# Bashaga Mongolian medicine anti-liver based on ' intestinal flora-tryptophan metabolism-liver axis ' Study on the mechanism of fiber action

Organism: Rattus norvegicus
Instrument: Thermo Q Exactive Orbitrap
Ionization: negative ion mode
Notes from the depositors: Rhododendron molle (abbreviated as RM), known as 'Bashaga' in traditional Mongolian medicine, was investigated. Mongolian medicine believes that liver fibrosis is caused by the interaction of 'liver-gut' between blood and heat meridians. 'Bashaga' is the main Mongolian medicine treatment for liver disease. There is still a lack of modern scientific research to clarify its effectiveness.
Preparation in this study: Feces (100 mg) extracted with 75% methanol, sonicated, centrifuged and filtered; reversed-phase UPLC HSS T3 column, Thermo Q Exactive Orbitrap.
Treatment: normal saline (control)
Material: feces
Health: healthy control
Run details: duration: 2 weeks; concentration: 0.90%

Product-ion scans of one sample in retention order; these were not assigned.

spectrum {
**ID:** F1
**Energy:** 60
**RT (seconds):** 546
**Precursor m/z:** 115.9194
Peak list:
[99.9245,999]
[115.9194,126]
[100.9245,41]
}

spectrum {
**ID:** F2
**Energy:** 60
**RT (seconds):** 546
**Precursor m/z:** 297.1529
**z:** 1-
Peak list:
[183.0112,999]
[119.0490,641]
[79.9558,327]
[184.0142,47]
}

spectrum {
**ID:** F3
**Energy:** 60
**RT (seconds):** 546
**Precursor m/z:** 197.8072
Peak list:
[162.8382,999]
[61.9868,447]
[160.8412,361]
[61.0481,78]
}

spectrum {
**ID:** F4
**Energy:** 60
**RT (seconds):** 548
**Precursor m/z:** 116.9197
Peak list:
[99.9244,999]
[100.9245,123]
}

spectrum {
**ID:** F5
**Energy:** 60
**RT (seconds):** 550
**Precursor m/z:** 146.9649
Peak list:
[61.9869,999]
[87.9239,66]
[58.9576,48]
}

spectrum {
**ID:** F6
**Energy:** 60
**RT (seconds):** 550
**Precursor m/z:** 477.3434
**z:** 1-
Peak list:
[219.0465,999]
[66.9665,983]
[57.0636,968]
[113.8964,952]
[67.9704,796]
}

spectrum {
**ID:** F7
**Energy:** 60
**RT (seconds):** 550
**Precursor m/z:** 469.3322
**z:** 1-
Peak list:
[92.3435,999]
[97.4516,991]
[88.3673,970]
[56.2132,938]
[50.2016,910]
[68.4398,903]
}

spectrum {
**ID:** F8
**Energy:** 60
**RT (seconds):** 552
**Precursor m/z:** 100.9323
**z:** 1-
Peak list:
[99.9244,999]
[100.9246,100]
[100.9322,55]
[100.9597,27]
}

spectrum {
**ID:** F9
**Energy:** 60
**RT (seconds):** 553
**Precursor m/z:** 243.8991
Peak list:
[61.9869,999]
}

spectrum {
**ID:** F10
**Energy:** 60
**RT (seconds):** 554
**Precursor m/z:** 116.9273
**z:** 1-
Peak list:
[99.9244,999]
[116.9272,142]
[100.9246,131]
}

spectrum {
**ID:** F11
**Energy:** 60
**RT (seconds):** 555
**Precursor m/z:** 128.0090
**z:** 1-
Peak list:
[92.3447,999]
[92.3392,691]
[124.5087,323]
[72.2021,310]
[53.4060,300]
[60.0272,299]
[111.0857,299]
[76.1549,293]
[90.2036,291]
[60.8484,289]
[79.0302,287]
}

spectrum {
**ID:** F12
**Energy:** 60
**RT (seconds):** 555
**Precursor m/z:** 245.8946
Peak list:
[61.9869,999]
}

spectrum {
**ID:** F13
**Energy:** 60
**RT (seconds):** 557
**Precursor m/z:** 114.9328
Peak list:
[99.9244,999]
[97.9299,88]
}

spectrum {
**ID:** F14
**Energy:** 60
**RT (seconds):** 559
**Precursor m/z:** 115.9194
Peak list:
[99.9244,999]
[115.9194,127]
[100.9246,49]
}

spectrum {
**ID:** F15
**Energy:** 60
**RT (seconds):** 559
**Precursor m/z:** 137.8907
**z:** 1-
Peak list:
[99.9244,999]
[100.9245,373]
[93.0331,211]
[101.9227,182]
[137.8911,152]
}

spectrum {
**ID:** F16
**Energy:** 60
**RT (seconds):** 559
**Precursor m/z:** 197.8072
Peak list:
[162.8381,999]
[61.9869,491]
[160.8414,239]
[71.9164,124]
[56.9370,120]
[64.9408,114]
[63.9181,101]
}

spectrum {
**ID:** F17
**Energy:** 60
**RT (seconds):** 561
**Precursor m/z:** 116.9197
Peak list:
[99.9244,999]
[100.9245,136]
}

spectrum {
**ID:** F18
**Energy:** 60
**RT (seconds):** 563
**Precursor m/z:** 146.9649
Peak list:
[61.9869,999]
}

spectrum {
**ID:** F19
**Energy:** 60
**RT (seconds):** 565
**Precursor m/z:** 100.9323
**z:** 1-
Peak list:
[99.9244,999]
[100.9246,89]
[100.9322,52]
[100.9596,20]
}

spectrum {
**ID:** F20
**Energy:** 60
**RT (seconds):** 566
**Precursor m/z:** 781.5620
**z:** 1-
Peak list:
[450.0247,999]
[76.8798,934]
[395.7341,796]
[230.1523,752]
[67.8818,698]
[60.0757,603]
}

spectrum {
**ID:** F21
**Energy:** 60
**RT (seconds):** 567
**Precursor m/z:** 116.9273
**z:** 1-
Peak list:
[99.9244,999]
[100.9245,130]
[116.9272,120]
}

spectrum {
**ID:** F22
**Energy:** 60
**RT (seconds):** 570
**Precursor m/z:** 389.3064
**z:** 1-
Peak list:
[92.3422,999]
[365.0232,929]
[80.0182,860]
[51.4185,834]
[77.1842,760]
}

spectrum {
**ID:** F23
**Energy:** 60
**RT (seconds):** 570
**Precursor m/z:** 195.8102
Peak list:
[160.8411,999]
[92.3402,237]
[92.3451,173]
[71.3849,151]
[76.6591,142]
[63.1725,125]
}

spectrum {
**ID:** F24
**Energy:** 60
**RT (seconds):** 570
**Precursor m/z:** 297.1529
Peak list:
[183.0113,999]
[119.0489,173]
[79.9559,75]
[184.0150,54]
}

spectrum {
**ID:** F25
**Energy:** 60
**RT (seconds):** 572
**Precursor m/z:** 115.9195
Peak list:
[99.9245,999]
[115.9195,137]
[100.9246,48]
}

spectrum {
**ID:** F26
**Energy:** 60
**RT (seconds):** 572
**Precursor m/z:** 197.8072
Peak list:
[61.9868,999]
[162.8380,638]
[97.9299,153]
[78.9943,147]
}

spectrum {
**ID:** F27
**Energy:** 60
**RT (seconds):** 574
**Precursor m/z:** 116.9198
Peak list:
[99.9244,999]
[100.9245,126]
}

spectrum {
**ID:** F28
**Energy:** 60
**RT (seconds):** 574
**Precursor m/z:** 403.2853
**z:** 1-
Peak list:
[121.0644,999]
[149.0596,797]
[81.9561,211]
[81.8752,204]
[83.9675,196]
[69.9450,195]
}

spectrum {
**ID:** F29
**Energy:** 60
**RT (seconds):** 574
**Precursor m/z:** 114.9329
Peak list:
[99.9244,999]
[97.9299,68]
}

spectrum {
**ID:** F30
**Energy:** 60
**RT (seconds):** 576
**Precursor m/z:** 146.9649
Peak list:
[61.9870,999]
[87.9239,51]
}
